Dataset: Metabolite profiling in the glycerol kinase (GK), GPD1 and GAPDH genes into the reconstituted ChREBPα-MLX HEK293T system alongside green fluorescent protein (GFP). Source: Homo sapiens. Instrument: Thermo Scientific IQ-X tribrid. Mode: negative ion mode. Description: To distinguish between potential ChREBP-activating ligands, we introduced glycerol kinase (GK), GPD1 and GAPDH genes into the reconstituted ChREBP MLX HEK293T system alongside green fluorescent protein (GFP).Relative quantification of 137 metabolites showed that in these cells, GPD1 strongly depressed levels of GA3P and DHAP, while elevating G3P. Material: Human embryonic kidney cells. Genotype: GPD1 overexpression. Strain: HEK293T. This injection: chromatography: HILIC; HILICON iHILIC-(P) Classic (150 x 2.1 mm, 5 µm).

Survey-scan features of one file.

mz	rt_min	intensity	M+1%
468.129	8.17	1.9e5	20
319.043	8.17	8.5e4	-
253.050	8.17	7.2e4	9
327.029	8.17	6.4e4	-
270.931	8.17	6.0e4	-
256.969	8.17	2.8e4	-
133.014	8.17	2.6e4	-
172.025	8.17	2.6e4	-
173.540	8.17	2.5e4	-
103.040	8.17	2.3e4	-
274.980	8.17	2.2e4	-
326.033	8.17	1.7e4	-
317.028	8.19	2.0e5	9
174.088	8.19	1.2e5	-
131.083	8.19	9.7e4	-
495.042	8.19	6.5e4	-
229.012	8.19	3.4e4	-
449.080	8.19	1.7e4	-
323.028	8.22	1.9e5	9
325.013	8.22	5.9e4	-
194.997	8.22	5.6e4	-
558.064	8.22	5.4e4	-
401.015	8.22	3.8e4	-
274.104	8.22	3.5e4	-
324.017	8.22	1.4e4	-
259.022	8.25	8.1e4	-
101.026	8.25	6.9e4	-
145.021	8.25	6.4e4	13
203.067	8.25	4.8e4	-
171.041	8.25	4.5e4	-
101.020	8.25	2.8e4	-
185.057	8.25	2.6e4	-
182.970	8.25	1.5e4	-
145.025	8.25	1.4e4	-
410.970	8.25	1.4e4	-
315.012	8.27	1.3e5	9
268.916	8.27	1.9e4	-
644.029	8.30	1.1e5	20
200.986	8.30	1.0e5	7
789.139	8.30	8.7e4	23
116.960	8.30	7.4e4	-
124.007	8.30	6.7e4	-
628.055	8.30	5.4e4	-
126.905	8.30	4.5e4	-
93.035	8.30	2.6e4	-
71.014	8.30	2.6e4	-
114.020	8.30	2.4e4	-
83.014	8.30	1.8e4	-
96.960	8.30	1.7e4	-
140.996	8.30	1.7e4	-
72.009	8.30	1.7e4	-
109.041	8.30	1.6e4	-
105.019	8.30	1.6e4	-
435.145	8.30	1.3e4	-
76.970	8.32	2.0e5	-
87.009	8.32	1.9e5	-
111.020	8.32	1.9e5	-
98.025	8.32	1.8e5	5
98.967	8.32	1.8e5	-
313.044	8.32	9.7e4	-
151.518	8.32	8.7e4	-
632.070	8.32	8.3e4	23
96.009	8.32	7.8e4	-
494.046	8.32	7.5e4	-
380.026	8.32	6.8e4	-
151.521	8.32	6.7e4	-
710.047	8.32	5.4e4	18
85.004	8.32	5.4e4	-
126.031	8.32	5.4e4	-
300.049	8.32	5.2e4	-
114.902	8.32	5.0e4	-
82.030	8.32	4.9e4	-
248.957	8.32	4.7e4	-
265.148	8.32	4.4e4	-
282.038	8.32	4.1e4	-
75.009	8.32	4.1e4	-
115.040	8.32	4.0e4	-
91.040	8.32	3.9e4	-
95.980	8.32	3.8e4	14
85.029	8.32	3.7e4	-
182.997	8.32	3.6e4	-
201.017	8.32	3.3e4	-
855.064	8.32	3.2e4	-
614.059	8.32	3.1e4	-
86.025	8.32	2.9e4	-
563.067	8.32	2.9e4	-
487.099	8.32	2.7e4	-
684.050	8.32	2.6e4	-
84.009	8.32	2.6e4	-
87.045	8.32	2.5e4	-
110.025	8.32	2.3e4	-
113.036	8.32	2.0e4	-
101.061	8.32	1.9e4	-
631.073	8.32	1.8e4	-
151.768	8.32	1.8e4	-
105.997	8.32	1.8e4	-
97.041	8.32	1.7e4	-
236.077	8.32	1.6e4	-
428.026	8.32	1.6e4	-
839.090	8.32	1.5e4	-
